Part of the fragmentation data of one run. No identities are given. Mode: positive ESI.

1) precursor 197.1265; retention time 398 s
96.0374 <5>, 98.0528 <26>, 113.0675 <8>, 115.9548 <9>, 124.1012 <15>, 142.1177 <5>, 142.1511 <6>, 142.9863 <6>, 154.0749 <9>, 154.9610 <5>
156.8905 <5>, 169.1253 <5>, 169.9836 <7>, 175.9009 <6>, 181.1579 <5>, 192.9858 <8>, 197.1273 <100>

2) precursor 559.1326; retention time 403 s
149.0365 <1>, 196.9683 <1>, 223.0634 <4>, 225.0609 <2>, 227.0385 <2>, 299.0745 <1>, 300.0616 <1>, 300.8885 <1>, 301.0394 <2>, 301.0652 <2>
301.2050 <4>, 314.7607 <1>, 351.1454 <1>, 353.9164 <1>, 357.0693 <5>, 358.0509 <1>, 360.0331 <1>, 371.1121 <1>, 372.0976 <2>, 373.0907 <4>
479.1604 <2>, 559.1313 <100>

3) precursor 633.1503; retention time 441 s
149.0400 <1>, 167.0575 <1>, 177.9935 <2>, 207.0136 <1>, 223.0619 <1>, 224.0595 <2>, 225.0419 <3>, 226.0422 <2>, 230.0542 <1>, 267.9981 <1>
287.0060 <1>, 299.0636 <1>, 301.0612 <1>, 343.0240 <1>, 355.0737 <2>, 357.0664 <8>, 371.1035 <2>, 372.0986 <3>, 373.0981 <2>, 374.1005 <2>
432.0716 <1>, 633.1522 <100>

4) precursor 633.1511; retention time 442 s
104.0679 <1>, 223.0719 <2>, 225.0405 <3>, 227.0458 <1>, 266.9997 <2>, 270.9841 <1>, 285.0209 <1>, 300.0662 <2>, 301.0520 <3>, 354.9798 <1>
355.0677 <4>, 356.0668 <1>, 357.0690 <2>, 371.1004 <2>, 372.1039 <4>, 373.0989 <4>, 374.0989 <1>, 431.0843 <2>, 447.1211 <2>, 489.4142 <1>
490.3364 <1>, 633.1517 <100>

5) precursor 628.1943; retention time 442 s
91.0507 <12>, 149.0390 <14>, 207.0247 <16>, 223.0639 <49>, 225.0421 <84>, 226.0416 <12>, 267.0009 <17>, 281.0533 <19>, 283.0283 <18>, 284.0358 <12>
285.0069 <42>, 287.0101 <13>, 299.0607 <34>, 300.0659 <19>, 355.0700 <55>, 356.0681 <11>, 357.0708 <11>, 360.0519 <11>, 371.1031 <100>, 372.1033 <32>
429.0872 <18>, 445.1231 <18>

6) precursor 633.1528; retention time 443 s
157.0822 <3>, 169.0490 <4>, 174.9891 <3>, 208.9406 <3>, 209.0306 <3>, 223.0563 <5>, 225.0353 <4>, 227.0087 <3>, 245.0805 <4>, 281.9959 <3>
286.9395 <3>, 299.0587 <5>, 324.9599 <6>, 357.0723 <10>, 371.0976 <6>, 373.1021 <6>, 374.1001 <6>, 375.9863 <4>, 459.0982 <3>, 585.4135 <3>
589.8104 <3>, 633.1544 <100>

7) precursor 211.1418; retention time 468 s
86.0909 <28>, 98.0548 <6>, 154.0757 <10>, 155.1502 <5>, 166.1242 <6>, 182.1347 <7>, 211.1443 <100>

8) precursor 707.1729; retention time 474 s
75.0363 <2>, 224.0726 <2>, 225.0422 <7>, 284.0339 <4>, 285.0097 <3>, 297.0877 <2>, 299.0636 <6>, 300.0577 <3>, 301.0498 <2>, 303.0110 <2>
355.0879 <2>, 356.0699 <3>, 359.0233 <3>, 360.0291 <2>, 373.0957 <4>, 429.0963 <3>, 431.0811 <3>, 431.7323 <2>, 432.0868 <3>, 445.1117 <2>
446.1470 <2>, 707.1707 <100>

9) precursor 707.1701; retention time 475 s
167.0515 <2>, 223.0558 <3>, 224.0734 <2>, 225.0433 <4>, 226.0601 <2>, 281.0496 <2>, 285.0071 <3>, 297.0874 <3>, 299.0629 <2>, 300.0654 <3>
301.0576 <3>, 318.0782 <2>, 355.0688 <3>, 356.0683 <2>, 357.0726 <2>, 371.0995 <3>, 372.1039 <3>, 373.0966 <4>, 374.0965 <2>, 431.0854 <4>
447.1307 <2>, 707.1679 <100>

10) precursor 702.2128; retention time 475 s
149.0397 <22>, 167.0535 <23>, 207.0296 <15>, 223.0626 <55>, 225.0432 <92>, 250.9698 <16>, 266.9936 <14>, 281.0481 <20>, 283.0311 <17>, 285.0063 <35>
286.0058 <25>, 287.0063 <15>, 297.0769 <18>, 299.0599 <65>, 355.0714 <77>, 359.0251 <28>, 371.0992 <100>, 372.1013 <69>, 373.1050 <17>, 429.0908 <21>
445.1248 <27>, 447.1189 <16>

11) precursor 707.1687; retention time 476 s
91.0525 <2>, 149.0446 <2>, 150.0452 <1>, 167.0517 <1>, 184.8856 <2>, 223.0586 <2>, 227.0314 <3>, 285.0068 <2>, 286.0236 <1>, 299.0595 <3>
300.0629 <2>, 301.0614 <1>, 355.0906 <2>, 356.0689 <3>, 357.0723 <4>, 360.0122 <1>, 371.1140 <1>, 373.1013 <3>, 375.1016 <3>, 429.0619 <2>
431.0885 <2>, 707.1683 <100>

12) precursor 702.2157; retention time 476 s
87.0360 <23>, 167.0513 <29>, 207.0274 <23>, 223.0605 <95>, 225.0476 <100>, 227.0267 <27>, 266.0253 <31>, 266.9989 <26>, 284.0254 <28>, 285.0195 <30>
299.0565 <79>, 300.0669 <32>, 301.0592 <28>, 355.0711 <94>, 357.0610 <64>, 360.0308 <34>, 371.1001 <90>, 372.1065 <39>, 373.0901 <46>, 429.0939 <29>
430.1413 <23>, 445.1149 <43>

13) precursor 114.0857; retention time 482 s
83.0625 <9>, 100.0013 <21>, 108.0068 <19>, 114.0863 <100>

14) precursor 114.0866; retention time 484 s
89.9892 <7>, 92.9421 <5>, 96.0773 <6>, 108.0057 <9>, 114.0874 <100>

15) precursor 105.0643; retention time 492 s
79.0474 <5>, 103.0474 <14>, 105.0647 <100>

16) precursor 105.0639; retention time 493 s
79.0582 <13>, 103.0486 <28>, 105.0650 <100>

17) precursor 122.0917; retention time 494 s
98.0025 <4>, 103.0456 <3>, 105.0636 <100>, 107.0531 <3>, 122.0909 <34>

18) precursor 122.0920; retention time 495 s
75.9391 <3>, 79.0464 <9>, 98.0007 <8>, 103.0441 <4>, 105.0641 <100>, 106.0640 <6>, 114.9666 <2>, 122.0922 <22>

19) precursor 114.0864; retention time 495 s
91.4896 <10>, 93.9499 <5>, 101.5004 <8>, 114.0874 <100>

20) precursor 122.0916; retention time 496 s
98.0017 <3>, 103.0480 <2>, 105.0637 <100>, 106.0679 <2>, 106.9064 <3>, 107.0064 <2>, 122.0919 <28>

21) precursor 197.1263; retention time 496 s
98.0548 <14>, 123.0763 <8>, 124.1027 <6>, 125.0744 <9>, 155.0738 <7>, 164.0859 <9>, 197.1296 <100>

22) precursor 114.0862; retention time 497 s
74.9290 <9>, 79.0480 <12>, 99.0000 <10>, 102.0048 <7>, 114.0863 <100>

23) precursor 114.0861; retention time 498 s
79.0471 <8>, 95.0187 <4>, 96.0764 <10>, 98.9985 <12>, 108.0024 <6>, 109.0062 <11>, 114.0871 <100>

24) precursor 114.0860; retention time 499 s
74.9339 <11>, 99.0011 <21>, 99.9992 <11>, 107.9882 <11>, 108.0089 <12>, 111.0103 <9>, 114.0861 <100>

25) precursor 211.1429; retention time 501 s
86.0901 <27>, 93.0625 <3>, 98.0515 <8>, 128.0818 <3>, 138.1010 <4>, 154.0697 <4>, 155.1520 <10>, 158.9567 <4>, 164.0600 <3>, 166.1204 <4>
183.1503 <9>, 211.1414 <100>

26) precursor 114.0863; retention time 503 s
90.9946 <10>, 98.9968 <12>, 108.0088 <9>, 114.0869 <100>

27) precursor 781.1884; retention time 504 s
223.0616 <10>, 225.0438 <8>, 226.0441 <6>, 227.0337 <5>, 266.9991 <6>, 268.9962 <4>, 285.0110 <9>, 297.0885 <6>, 299.0583 <18>, 300.0697 <7>
301.0511 <5>, 355.0628 <6>, 356.0696 <6>, 357.0595 <5>, 360.0275 <5>, 371.1031 <12>, 372.1019 <8>, 373.1001 <8>, 374.1041 <7>, 430.0890 <6>
447.1185 <6>, 781.1909 <100>

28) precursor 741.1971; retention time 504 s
149.0428 <18>, 167.0532 <61>, 225.0370 <18>, 227.0209 <11>, 239.0938 <28>, 240.0928 <18>, 281.0500 <15>, 283.0324 <11>, 285.0101 <12>, 299.0629 <100>
300.0650 <21>, 301.0638 <18>, 355.0703 <22>, 357.0640 <12>, 359.0302 <40>, 360.0266 <21>, 361.0222 <12>, 415.0393 <29>, 429.0887 <24>, 431.0858 <13>
503.1075 <29>, 504.1103 <12>

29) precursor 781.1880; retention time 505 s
225.0516 <3>, 226.0416 <2>, 227.0412 <4>, 267.0036 <2>, 285.0113 <3>, 287.0114 <2>, 299.0571 <3>, 300.0621 <3>, 301.0605 <4>, 355.0731 <3>
356.0698 <2>, 357.0692 <4>, 360.0253 <3>, 371.1006 <6>, 372.1014 <5>, 373.1000 <5>, 429.0704 <2>, 430.0941 <5>, 431.0909 <2>, 446.1188 <2>
447.1121 <3>, 781.1858 <100>

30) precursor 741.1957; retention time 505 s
149.0418 <16>, 167.0548 <34>, 225.0419 <24>, 227.0349 <7>, 239.0961 <28>, 266.9967 <8>, 281.0491 <15>, 299.0613 <100>, 300.0615 <19>, 301.0638 <9>
313.1142 <9>, 344.9785 <10>, 345.9832 <12>, 355.0690 <16>, 359.0305 <25>, 360.0324 <14>, 415.0356 <28>, 417.0407 <12>, 429.0914 <20>, 431.0963 <7>
503.1046 <23>, 504.1154 <9>

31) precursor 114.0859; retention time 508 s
79.0473 <9>, 92.9421 <5>, 97.0562 <7>, 100.0045 <20>, 109.0137 <10>, 114.0866 <100>

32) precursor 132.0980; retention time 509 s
86.0900 <100>, 97.0047 <67>, 98.0016 <14>, 99.0328 <24>, 101.0025 <18>, 115.9599 <23>, 116.9651 <12>, 120.0182 <17>, 121.9595 <16>, 132.0993 <58>

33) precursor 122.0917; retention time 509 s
105.0649 <100>, 106.0694 <6>, 112.0336 <2>, 122.0912 <29>

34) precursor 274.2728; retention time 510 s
124.0806 <13>, 135.9627 <4>, 153.1018 <9>, 155.0815 <9>, 233.1312 <8>, 259.1508 <9>, 274.2764 <100>

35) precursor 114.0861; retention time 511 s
99.0006 <13>, 99.9992 <7>, 103.9196 <9>, 108.0068 <12>, 109.0046 <6>, 114.0870 <100>

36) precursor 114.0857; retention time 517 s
99.9992 <8>, 102.9380 <4>, 109.0066 <12>, 114.0857 <100>

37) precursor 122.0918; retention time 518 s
79.0476 <10>, 103.0506 <2>, 105.0639 <100>, 122.0906 <32>

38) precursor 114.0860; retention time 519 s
110.9514 <3>, 114.0844 <100>

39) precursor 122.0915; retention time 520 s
79.0454 <8>, 80.9409 <4>, 98.0030 <6>, 105.0627 <100>, 106.9564 <3>, 122.0907 <23>

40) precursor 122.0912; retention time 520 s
79.0467 <7>, 95.0473 <4>, 105.0627 <100>, 106.0658 <8>, 108.0048 <4>, 122.0903 <27>

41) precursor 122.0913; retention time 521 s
79.0483 <4>, 103.0485 <2>, 105.0632 <100>, 106.0659 <4>, 106.9323 <2>, 110.0099 <3>, 122.0910 <35>

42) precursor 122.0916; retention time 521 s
79.0452 <9>, 102.0417 <4>, 104.8649 <3>, 105.0642 <100>, 106.0680 <6>, 118.9469 <3>, 122.0890 <12>

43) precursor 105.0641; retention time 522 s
79.0492 <8>, 105.0641 <100>

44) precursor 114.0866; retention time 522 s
96.0692 <4>, 98.9973 <11>, 108.0049 <7>, 114.0861 <100>

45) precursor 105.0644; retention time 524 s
103.0461 <11>, 105.0637 <100>

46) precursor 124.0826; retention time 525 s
83.0564 <6>, 96.0738 <5>, 101.9401 <7>, 106.0669 <10>, 124.0818 <100>

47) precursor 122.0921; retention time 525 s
77.0342 <2>, 103.0484 <3>, 105.0643 <100>, 106.0671 <5>, 122.0899 <21>

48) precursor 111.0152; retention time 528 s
78.9934 <16>, 86.9980 <6>, 87.9989 <50>, 88.9954 <6>, 91.9351 <5>, 93.8577 <7>, 97.0035 <99>, 97.0320 <5>, 97.1225 <3>, 100.0087 <6>
104.9495 <5>, 106.0092 <100>, 107.0084 <18>, 109.0137 <8>

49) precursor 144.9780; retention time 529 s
98.0559 <8>, 103.9515 <4>, 118.0602 <5>, 121.9615 <100>, 122.9570 <2>, 123.9587 <12>, 131.9583 <5>, 144.9756 <19>

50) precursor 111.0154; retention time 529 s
87.9969 <32>, 93.0655 <9>, 97.0032 <100>, 98.0006 <23>, 100.0045 <4>, 102.9503 <7>, 106.0092 <63>, 107.0052 <11>

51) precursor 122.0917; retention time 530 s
98.9439 <4>, 103.0521 <3>, 105.0638 <100>, 106.0662 <4>, 122.0928 <27>

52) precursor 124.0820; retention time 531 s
80.0404 <6>, 106.0683 <24>, 124.0824 <100>

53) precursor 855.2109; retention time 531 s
167.0567 <8>, 209.0104 <7>, 223.0633 <16>, 225.0415 <11>, 226.0532 <9>, 285.0113 <11>, 297.0822 <10>, 299.0615 <15>, 300.0613 <11>, 301.0600 <6>
355.0748 <17>, 356.0711 <14>, 357.0726 <12>, 359.0228 <9>, 360.0372 <8>, 371.1043 <28>, 372.0995 <20>, 373.0986 <21>, 445.1273 <9>, 446.1202 <9>
447.1214 <8>, 855.2075 <100>

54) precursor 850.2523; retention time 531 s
167.0506 <20>, 207.0312 <14>, 223.0646 <24>, 225.0431 <45>, 226.0386 <17>, 227.0264 <14>, 281.0522 <17>, 285.0093 <59>, 299.0615 <72>, 300.0629 <22>
301.0633 <17>, 341.0141 <14>, 355.0692 <77>, 356.0782 <19>, 359.0287 <26>, 360.0291 <14>, 371.1008 <100>, 372.1008 <40>, 373.0976 <20>, 429.0894 <20>
445.1230 <40>, 446.1215 <15>

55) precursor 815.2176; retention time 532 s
167.0530 <59>, 225.0433 <35>, 239.0934 <72>, 241.0902 <22>, 265.0312 <13>, 268.9976 <17>, 281.0501 <13>, 285.0079 <20>, 299.0628 <82>, 300.0526 <14>
344.9830 <12>, 345.0038 <13>, 355.0701 <100>, 355.1069 <14>, 356.0741 <64>, 359.0268 <33>, 402.9711 <21>, 418.9937 <12>, 429.0930 <21>, 430.0870 <14>
466.7407 <13>, 505.1092 <15>

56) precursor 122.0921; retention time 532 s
79.0480 <3>, 105.0385 <3>, 105.0634 <100>, 106.0665 <9>, 119.9540 <3>, 122.0921 <27>

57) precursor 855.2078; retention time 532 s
223.0639 <8>, 225.0383 <22>, 225.0659 <10>, 285.0075 <12>, 285.0387 <8>, 297.0853 <27>, 299.0664 <18>, 300.0599 <8>, 355.0687 <17>, 356.0756 <19>
357.0682 <20>, 359.0279 <9>, 360.0414 <8>, 371.1050 <41>, 372.1007 <31>, 373.0981 <21>, 430.0914 <11>, 431.0915 <9>, 445.1248 <16>, 446.1237 <14>
447.1120 <8>, 855.2062 <100>

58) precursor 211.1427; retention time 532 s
84.0712 <9>, 86.0883 <6>, 150.1259 <15>, 170.1937 <8>, 183.1464 <6>, 211.1415 <100>

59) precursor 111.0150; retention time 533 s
74.9285 <7>, 87.9965 <26>, 88.9928 <9>, 97.0027 <89>, 98.0020 <20>, 101.0845 <4>, 106.0095 <100>, 107.0071 <6>, 109.0143 <10>

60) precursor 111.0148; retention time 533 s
84.9883 <8>, 87.9978 <27>, 97.0029 <100>, 97.9992 <9>, 99.9997 <10>, 106.0185 <10>, 107.0069 <15>, 109.0156 <12>

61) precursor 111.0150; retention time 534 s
87.9977 <58>, 97.0035 <100>, 98.0020 <8>, 104.9490 <4>, 106.0102 <47>, 107.0071 <32>, 109.0145 <10>

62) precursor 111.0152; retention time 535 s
87.9981 <54>, 97.0023 <100>, 97.9992 <23>, 103.1325 <8>, 106.0094 <39>

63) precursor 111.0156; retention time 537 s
78.9911 <13>, 87.9969 <30>, 92.9960 <8>, 97.0045 <100>, 98.0000 <35>, 100.0070 <12>, 106.0079 <69>, 109.0134 <17>

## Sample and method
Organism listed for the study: Homo sapiens
Mass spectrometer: maXis
Setting: aerobic
Extract: SPE, 100% methanol elution
Material: culture supernatant
Method: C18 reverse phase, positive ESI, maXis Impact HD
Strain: Neisseria mucosa C102
Medium: tryptic soy broth
Study: HMP cultures full set
Tags: bacteria, cultures, gut
